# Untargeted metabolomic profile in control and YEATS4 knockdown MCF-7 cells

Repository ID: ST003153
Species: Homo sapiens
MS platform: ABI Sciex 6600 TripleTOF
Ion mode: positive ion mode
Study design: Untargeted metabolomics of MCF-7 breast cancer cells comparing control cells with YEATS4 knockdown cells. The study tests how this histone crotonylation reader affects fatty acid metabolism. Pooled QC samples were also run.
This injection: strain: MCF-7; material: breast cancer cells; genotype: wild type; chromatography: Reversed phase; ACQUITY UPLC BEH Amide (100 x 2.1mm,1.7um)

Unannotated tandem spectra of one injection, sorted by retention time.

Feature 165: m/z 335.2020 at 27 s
41.041(39.99)
43.053(39.99)
55.054(39.99)
57.073(60.01)
69.069(79.98)
81.073(100.00)
83.092(39.99)
85.099(39.99)
93.074(39.99)
95.090(60.01)
97.103(39.99)
107.087(60.01)
109.103(100.00)
123.123(60.01)
125.101(39.99)
135.121(39.99)
149.024(39.99)
149.139(60.01)

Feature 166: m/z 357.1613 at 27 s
57.084(50.00)
76.951(50.00)
83.088(50.00)
94.993(50.00)
100.037(50.00)
107.051(50.00)
109.103(50.00)
123.067(50.00)
136.067(50.00)
147.137(50.00)
214.847(50.00)
235.084(50.00)
260.029(50.00)
263.800(50.00)
287.018(50.00)
287.906(100.00)
288.918(50.00)
294.248(50.00)

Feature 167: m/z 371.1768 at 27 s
41.041(6.47)
55.057(6.47)
55.967(6.47)
57.069(12.94)
62.927(6.47)
71.088(32.35)
73.049(25.88)
83.050(12.94)
101.060(39.14)
111.047(32.35)
129.058(100.00)
184.976(12.94)
197.068(12.94)
261.032(12.94)
262.039(19.41)
263.034(32.35)
276.046(12.94)
277.056(12.94)

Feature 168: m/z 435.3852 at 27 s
40.000(50.00)
74.029(50.00)
81.075(50.00)
89.062(100.00)
98.986(50.00)
111.047(50.00)
129.052(50.00)
147.020(50.00)
184.072(50.00)
229.117(50.00)
234.008(50.00)
257.107(50.00)
260.154(50.00)
263.141(50.00)
277.044(50.00)
287.177(50.00)
354.048(50.00)
355.302(50.00)

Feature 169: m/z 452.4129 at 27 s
45.036(33.33)
51.952(33.33)
55.059(33.33)
71.085(33.33)
73.067(33.33)
83.091(33.33)
89.063(100.00)
96.920(33.33)
109.054(33.33)
133.092(66.65)
136.069(100.00)
151.096(33.33)
159.068(33.33)
179.020(33.33)
239.161(66.65)
266.900(33.33)
284.149(33.33)
301.952(33.33)

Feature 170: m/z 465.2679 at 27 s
133.100(20.00)
139.037(20.00)
162.068(20.00)
175.152(20.00)
193.166(20.00)
197.098(20.00)
205.184(20.00)
227.016(39.99)
234.253(20.00)
239.157(20.00)
241.088(20.00)
246.853(20.00)
258.222(20.00)
365.746(20.00)
377.283(20.00)
384.301(20.00)
385.310(100.00)
408.382(20.00)

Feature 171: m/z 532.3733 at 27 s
57.074(5.83)
71.087(11.66)
73.066(11.66)
85.101(11.66)
89.066(11.66)
91.077(5.83)
104.999(11.66)
105.964(5.83)
111.119(5.83)
115.026(11.66)
129.021(5.83)
133.092(11.66)
143.021(100.00)
239.157(29.17)
285.289(11.66)
329.231(17.50)
346.227(11.66)
435.388(42.50)

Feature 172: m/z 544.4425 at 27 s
89.063(50.00)
107.057(50.00)
133.088(50.00)
145.016(50.00)
152.808(50.00)
175.117(100.00)
239.187(50.00)
244.993(50.00)
269.822(50.00)
329.226(100.00)
340.176(50.00)
349.075(50.00)
419.438(50.00)
435.385(100.00)
462.791(50.00)
472.052(50.00)
487.594(50.00)
527.083(50.00)

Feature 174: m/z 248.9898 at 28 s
40.911(50.00)
62.979(100.00)
106.060(50.00)
107.058(50.00)
109.132(50.00)
110.047(50.00)
129.022(100.00)
130.041(50.00)
147.038(50.00)
152.055(50.00)
157.081(50.00)
164.964(42.85)
165.188(42.85)
169.012(50.00)
200.115(50.00)
218.203(50.00)
220.818(50.00)
222.207(50.00)

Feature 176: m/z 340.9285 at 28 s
53.041(50.00)
57.034(50.00)
69.068(50.00)
111.059(50.00)
120.130(50.00)
131.903(50.00)
147.081(50.00)
152.067(50.00)
158.080(50.00)
167.098(50.00)
169.106(50.00)
173.132(50.00)
175.024(50.00)
196.971(100.00)
223.985(100.00)
229.070(100.00)
243.146(100.00)
307.139(100.00)

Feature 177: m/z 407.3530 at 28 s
57.071(100.00)
85.100(50.00)
89.070(50.00)
105.985(50.00)
115.879(50.00)
133.096(50.00)
237.129(50.00)
238.106(50.00)
284.753(42.85)
285.232(42.85)
287.203(42.85)
287.856(42.85)
294.243(50.00)
323.084(50.00)
334.156(50.00)
365.209(50.00)
372.239(50.00)
389.481(50.00)

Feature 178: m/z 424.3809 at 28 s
45.035(39.99)
50.980(20.00)
57.071(60.01)
71.091(20.00)
71.882(20.00)
85.104(60.01)
86.097(20.00)
89.064(100.00)
99.120(39.99)
117.092(20.00)
127.154(60.01)
133.088(60.01)
151.100(20.00)
169.198(20.00)
177.118(39.99)
195.114(20.00)
216.779(20.00)
239.157(39.99)

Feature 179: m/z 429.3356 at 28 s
56.039(12.24)
89.056(12.24)
100.102(12.24)
119.051(12.24)
123.059(12.24)
133.093(12.24)
136.065(12.24)
151.057(12.24)
152.195(12.24)
157.048(12.24)
179.016(12.24)
187.004(12.24)
190.121(12.24)
203.055(12.24)
210.196(12.24)
228.052(12.24)
265.233(24.49)
429.331(100.00)

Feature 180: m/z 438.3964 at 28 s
54.976(100.00)
121.035(50.00)
133.092(50.00)
148.073(50.00)
183.091(50.00)
201.064(50.00)
207.821(50.00)
230.209(50.00)
279.924(50.00)
327.075(50.00)
342.271(50.00)
367.902(50.00)
372.271(50.00)
376.912(50.00)
392.190(50.00)
404.107(50.00)
411.680(50.00)
429.333(100.00)

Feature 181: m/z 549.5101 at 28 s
81.075(9.59)
85.104(9.59)
86.103(9.59)
89.060(19.18)
95.083(9.59)
98.929(9.59)
114.938(9.59)
117.094(9.59)
133.087(19.18)
257.263(19.18)
258.260(19.18)
284.189(19.18)
357.146(19.18)
451.388(19.18)
452.386(56.84)
523.797(28.76)
545.119(19.18)
549.511(100.00)

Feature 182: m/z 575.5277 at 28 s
59.956(12.73)
64.032(12.73)
83.082(12.73)
89.064(12.73)
107.075(12.73)
121.103(12.73)
133.058(12.73)
151.153(12.73)
158.866(12.73)
174.981(12.73)
182.071(12.73)
192.153(12.73)
214.192(12.73)
245.279(12.73)
258.262(12.73)
275.020(12.73)
549.508(25.46)
575.522(100.00)

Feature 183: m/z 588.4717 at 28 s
63.977(50.00)
68.024(100.00)
72.932(50.00)
79.056(50.00)
89.060(100.00)
92.117(50.00)
133.095(50.00)
147.105(50.00)
166.135(50.00)
170.025(50.00)
177.116(100.00)
192.173(50.00)
222.788(50.00)
228.078(50.00)
265.190(50.00)
266.882(50.00)
571.453(100.00)
575.542(100.00)

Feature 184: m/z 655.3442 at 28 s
79.976(2.16)
105.068(2.16)
129.058(2.16)
158.967(2.16)
204.078(2.16)
212.003(2.16)
227.020(2.16)
237.064(2.16)
272.984(4.32)
313.124(2.16)
335.985(2.16)
339.195(2.16)
342.110(2.16)
369.189(6.48)
543.227(8.63)
599.278(37.40)
638.160(4.32)
655.347(100.00)

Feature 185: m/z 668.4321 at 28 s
46.921(12.32)
116.908(12.32)
177.124(12.32)
231.099(12.32)
270.912(12.32)
313.066(12.32)
314.388(12.32)
314.937(12.32)
365.929(12.32)
431.865(24.63)
432.861(12.32)
571.443(24.63)
588.483(24.63)
599.289(61.57)
650.657(24.63)
654.829(24.63)
655.344(100.00)
655.855(24.63)

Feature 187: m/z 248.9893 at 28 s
56.961(17.21)
62.978(100.00)
68.891(17.21)
85.034(17.21)
106.936(17.21)
139.054(17.21)
142.036(17.21)
153.129(14.76)
154.019(14.76)
161.081(17.21)
165.946(17.21)
186.014(17.21)
197.930(17.21)
202.214(17.21)
202.828(34.42)
215.266(17.21)
234.078(17.21)
238.227(17.21)

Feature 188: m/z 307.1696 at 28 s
43.058(16.65)
55.054(43.21)
57.072(47.27)
67.055(20.81)
69.069(100.00)
71.088(48.56)
81.070(43.41)
83.088(75.05)
85.066(52.54)
93.078(16.65)
95.089(38.35)
97.067(44.90)
101.065(25.46)
107.089(22.89)
109.102(20.81)
113.098(16.65)
121.103(20.81)
135.123(38.26)

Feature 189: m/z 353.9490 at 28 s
41.039(3.06)
49.920(3.06)
50.045(6.12)
51.995(3.06)
59.051(3.06)
62.935(3.06)
67.054(9.18)
69.074(6.12)
75.107(3.06)
81.072(6.12)
96.977(3.06)
101.060(6.12)
285.909(100.00)
312.917(15.30)
313.910(12.24)
330.929(6.12)
340.921(47.12)
341.918(27.32)

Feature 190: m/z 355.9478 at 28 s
89.054(6.72)
89.882(6.72)
107.137(6.72)
128.060(6.72)
175.094(13.44)
177.094(6.72)
196.075(6.72)
203.111(6.72)
216.171(6.72)
249.192(13.44)
249.754(6.72)
257.216(6.72)
287.902(100.00)
314.917(20.17)
315.908(26.88)
335.143(13.44)
342.919(65.58)
343.919(26.88)

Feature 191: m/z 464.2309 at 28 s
103.959(20.09)
120.964(43.21)
121.967(33.50)
131.967(20.09)
185.931(40.04)
215.098(20.09)
216.087(20.09)
226.992(20.09)
257.146(26.78)
269.040(26.78)
271.160(33.50)
283.048(26.78)
297.061(20.09)
300.206(33.50)
301.208(100.00)
311.080(26.78)
339.114(33.50)
353.131(33.50)

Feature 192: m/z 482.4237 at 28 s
53.913(50.00)
71.088(50.00)
78.037(50.00)
85.104(50.00)
89.060(100.00)
133.100(100.00)
148.196(50.00)
161.829(50.00)
185.924(50.00)
192.925(50.00)
199.234(50.00)
208.267(50.00)
217.117(50.00)
267.808(50.00)
273.061(50.00)
283.176(100.00)
301.208(100.00)
378.433(100.00)

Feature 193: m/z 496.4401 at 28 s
45.033(39.99)
57.066(20.00)
60.933(20.00)
82.072(20.00)
85.104(20.00)
89.063(100.00)
107.093(20.00)
111.125(20.00)
119.036(20.00)
133.092(39.99)
135.103(39.99)
151.859(20.00)
176.089(20.00)
177.125(39.99)
192.182(20.00)
283.183(39.99)
296.906(20.00)
398.348(39.99)

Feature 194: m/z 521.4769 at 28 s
57.061(25.00)
68.057(25.00)
95.088(50.00)
109.101(50.00)
111.118(25.00)
167.075(25.00)
174.032(25.00)
186.150(25.00)
196.952(25.00)
205.240(25.00)
211.901(25.00)
223.050(25.00)
224.172(25.00)
231.886(25.00)
292.936(25.00)
300.019(25.00)
420.155(50.00)
521.484(100.00)

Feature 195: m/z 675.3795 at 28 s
95.103(100.00)
152.088(100.00)
163.129(100.00)
177.153(100.00)
299.856(100.00)
321.694(100.00)
329.821(100.00)
331.917(100.00)
341.126(100.00)
342.922(100.00)
380.374(100.00)
389.082(100.00)
398.317(100.00)
414.090(100.00)
448.940(100.00)
474.914(100.00)
521.477(100.00)
534.474(100.00)

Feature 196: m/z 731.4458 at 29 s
50.052(5.34)
97.116(5.34)
163.113(16.03)
174.118(5.34)
184.079(5.34)
231.112(5.34)
256.202(5.34)
315.076(5.34)
352.402(5.34)
355.268(5.34)
385.293(10.69)
386.292(10.69)
472.204(5.34)
511.725(5.34)
576.527(10.69)
577.553(35.11)
675.379(16.03)
731.449(100.00)

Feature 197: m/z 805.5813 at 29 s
75.973(8.20)
99.082(8.20)
119.094(8.20)
143.076(8.20)
159.123(8.20)
161.122(8.20)
173.864(8.20)
194.022(8.20)
213.190(8.20)
240.820(8.20)
311.256(16.41)
460.312(24.61)
577.547(24.61)
615.634(16.41)
651.557(100.00)
731.430(43.95)
788.567(24.61)
805.584(16.41)

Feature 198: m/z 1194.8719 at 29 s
651.564(0.93)
675.375(0.56)
731.453(0.74)
785.385(0.93)
841.439(0.93)
897.517(1.04)
953.580(1.25)
1009.644(0.74)
1177.835(0.74)
1194.874(100.00)

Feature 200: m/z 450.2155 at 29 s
103.952(31.05)
120.951(88.92)
121.959(15.53)
131.952(53.61)
144.979(23.29)
167.899(23.29)
185.920(31.05)
187.039(31.05)
201.059(15.53)
243.106(31.05)
257.124(23.29)
283.043(23.29)
286.160(38.82)
287.160(100.00)
311.051(23.29)
325.070(31.05)
339.082(48.44)
367.118(31.05)

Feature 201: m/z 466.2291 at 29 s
74.908(20.00)
121.972(39.99)
122.963(100.00)
133.960(60.01)
146.977(39.99)
152.845(20.00)
187.936(39.99)
213.946(39.99)
245.120(39.99)
257.011(39.99)
285.038(39.99)
287.196(60.01)
297.068(39.99)
299.065(39.99)
301.210(39.99)
302.194(79.98)
303.206(79.98)
313.081(60.01)

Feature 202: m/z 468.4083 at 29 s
45.038(66.65)
57.075(33.33)
60.058(33.33)
71.082(33.33)
87.044(33.33)
89.063(100.00)
113.134(66.65)
119.835(33.33)
122.958(33.33)
127.152(33.33)
133.090(100.00)
143.167(33.33)
177.124(33.33)
186.215(66.65)
200.058(33.33)
206.987(33.33)
213.954(33.33)
283.178(66.65)

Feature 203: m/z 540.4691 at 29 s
60.955(25.00)
73.044(25.00)
85.103(25.00)
88.078(25.00)
89.060(100.00)
106.958(25.00)
117.077(25.00)
133.096(75.00)
177.114(100.00)
179.946(25.00)
202.975(25.00)
219.134(25.00)
221.159(25.00)
223.086(25.00)
224.109(25.00)
327.217(50.00)
419.061(50.00)
523.443(50.00)

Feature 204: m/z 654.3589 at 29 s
525.206(3.33)
581.264(25.59)
637.326(100.00)

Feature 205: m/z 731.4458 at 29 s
105.036(5.87)
107.051(5.87)
121.101(5.87)
139.907(5.87)
153.154(5.87)
163.117(5.87)
175.160(5.87)
176.005(5.87)
178.111(5.87)
184.075(5.87)
195.784(5.87)
385.293(11.73)
386.289(11.73)
577.536(37.99)
581.278(29.32)
637.322(100.00)
715.742(11.73)
731.453(65.38)

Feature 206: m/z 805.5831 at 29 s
204.128(12.88)
227.187(12.88)
242.725(12.88)
243.166(12.88)
253.143(12.88)
262.216(12.88)
309.236(12.88)
311.251(25.76)
313.260(25.76)
349.903(25.76)
460.303(25.76)
552.332(25.76)
577.550(25.76)
651.571(100.00)
692.424(25.76)
731.468(38.65)
731.609(25.76)
788.571(25.76)

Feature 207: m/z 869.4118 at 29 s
119.090(1.68)
277.166(1.01)
317.198(0.67)
341.152(0.67)
365.236(1.01)
381.163(0.67)
395.249(2.93)
459.224(1.68)
515.171(0.67)
539.199(0.67)
595.239(0.67)
633.252(1.68)
651.579(1.01)
673.270(1.34)
751.324(4.52)
791.367(2.15)
866.759(0.67)
869.409(100.00)

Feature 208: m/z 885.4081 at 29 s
767.318(2.81)
807.360(1.22)
869.405(3.80)
885.407(100.00)

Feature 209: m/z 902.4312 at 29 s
885.411(100.00)

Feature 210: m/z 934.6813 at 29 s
471.258(4.79)
527.334(4.79)
637.337(4.79)
675.375(3.59)
693.401(18.42)
731.453(4.79)
749.457(46.95)
767.322(3.59)
787.525(3.59)
805.540(15.37)
861.591(6.27)
885.411(100.00)
899.627(3.59)
902.391(7.42)
917.648(4.79)
934.675(63.23)

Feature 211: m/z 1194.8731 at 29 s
219.176(1.26)
527.318(2.53)
563.245(2.53)
693.383(3.79)
729.326(2.53)
731.430(3.79)
749.469(10.63)
785.389(2.53)
787.505(3.79)
805.516(5.06)
841.439(2.53)
861.587(2.53)
897.508(3.79)
906.033(2.53)
934.671(11.71)
953.597(3.79)
1191.146(2.53)
1194.869(100.00)

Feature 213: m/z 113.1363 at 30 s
41.037(42.85)
41.928(42.85)
43.015(100.00)
44.049(42.85)
46.976(42.85)
52.036(42.85)
53.034(42.85)
55.016(42.85)
61.961(42.85)
62.975(42.85)
65.995(42.85)
66.994(42.85)
68.973(42.85)
70.004(42.85)
74.061(42.85)
77.924(42.85)
107.131(50.00)
110.044(50.00)

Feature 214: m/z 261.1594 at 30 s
64.926(100.00)
78.981(100.00)
101.039(100.00)
103.119(100.00)
134.982(100.00)
135.126(100.00)
149.003(100.00)
151.074(100.00)
153.006(100.00)
159.085(100.00)
160.007(85.69)
161.088(85.69)
162.079(85.69)
164.077(100.00)
174.071(100.00)
189.865(100.00)
191.085(100.00)
212.872(100.00)

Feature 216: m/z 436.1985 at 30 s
57.072(4.34)
71.087(5.85)
149.027(100.00)
167.040(3.02)

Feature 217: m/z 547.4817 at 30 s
530.453(100.00)

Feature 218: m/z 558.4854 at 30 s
292.212(2.78)
530.456(62.30)
558.485(100.00)

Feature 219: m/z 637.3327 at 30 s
525.206(10.15)
558.482(27.78)
581.268(100.00)
637.329(91.02)

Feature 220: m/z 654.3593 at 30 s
525.187(6.40)
581.261(34.96)
637.329(100.00)

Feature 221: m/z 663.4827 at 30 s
495.280(29.59)
521.496(3.73)
522.485(3.73)
551.351(73.49)
581.274(6.99)
607.411(100.00)
637.322(21.35)
663.482(81.15)

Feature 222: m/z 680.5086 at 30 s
275.209(3.78)
495.277(7.57)
551.351(26.32)
607.415(65.23)
662.689(3.78)
663.478(100.00)

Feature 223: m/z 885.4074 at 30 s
83.051(0.73)
91.056(0.73)
119.090(1.82)
518.526(0.73)
607.435(1.09)
662.519(0.73)
663.482(2.55)
689.255(0.73)
767.326(4.66)
807.368(2.29)
882.658(1.09)
885.407(100.00)

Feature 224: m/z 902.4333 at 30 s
767.314(3.68)
885.407(100.00)

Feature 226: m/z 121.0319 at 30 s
41.001(5.64)
42.030(5.64)
43.060(6.59)
47.074(5.64)
47.967(5.64)
52.041(5.64)
53.942(5.64)
55.012(5.64)
60.042(5.64)
61.004(5.64)
64.924(13.17)
65.035(100.00)
80.020(6.59)
81.036(6.59)
82.921(6.59)
93.028(6.59)
111.037(6.59)
121.033(13.17)

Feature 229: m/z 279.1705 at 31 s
57.071(11.38)
149.029(100.00)

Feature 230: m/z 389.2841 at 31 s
57.071(9.09)
69.070(11.11)
149.029(100.00)

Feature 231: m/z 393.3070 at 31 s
57.070(37.77)
58.077(4.12)
69.075(4.12)
71.088(23.11)
72.093(4.12)
121.033(4.12)
149.027(97.41)
150.031(90.33)
151.033(53.08)
167.040(6.87)
168.041(5.49)
169.048(4.12)
224.143(4.12)
302.189(4.12)
308.204(5.49)
309.214(19.81)
375.260(14.65)
376.276(100.00)

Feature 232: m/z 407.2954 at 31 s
57.071(6.70)
69.071(13.35)
71.087(8.18)
111.119(6.54)
149.027(100.00)
167.038(4.36)

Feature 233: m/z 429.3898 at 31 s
57.072(17.75)
69.073(10.78)
71.088(19.31)
83.088(3.50)
85.104(6.56)
111.122(5.91)
149.025(100.00)
163.117(6.72)
165.093(66.41)
167.044(7.10)
177.092(5.47)
191.110(9.26)
205.123(9.01)
219.145(8.72)
233.166(3.50)
247.173(4.37)
301.152(4.60)
429.389(20.13)
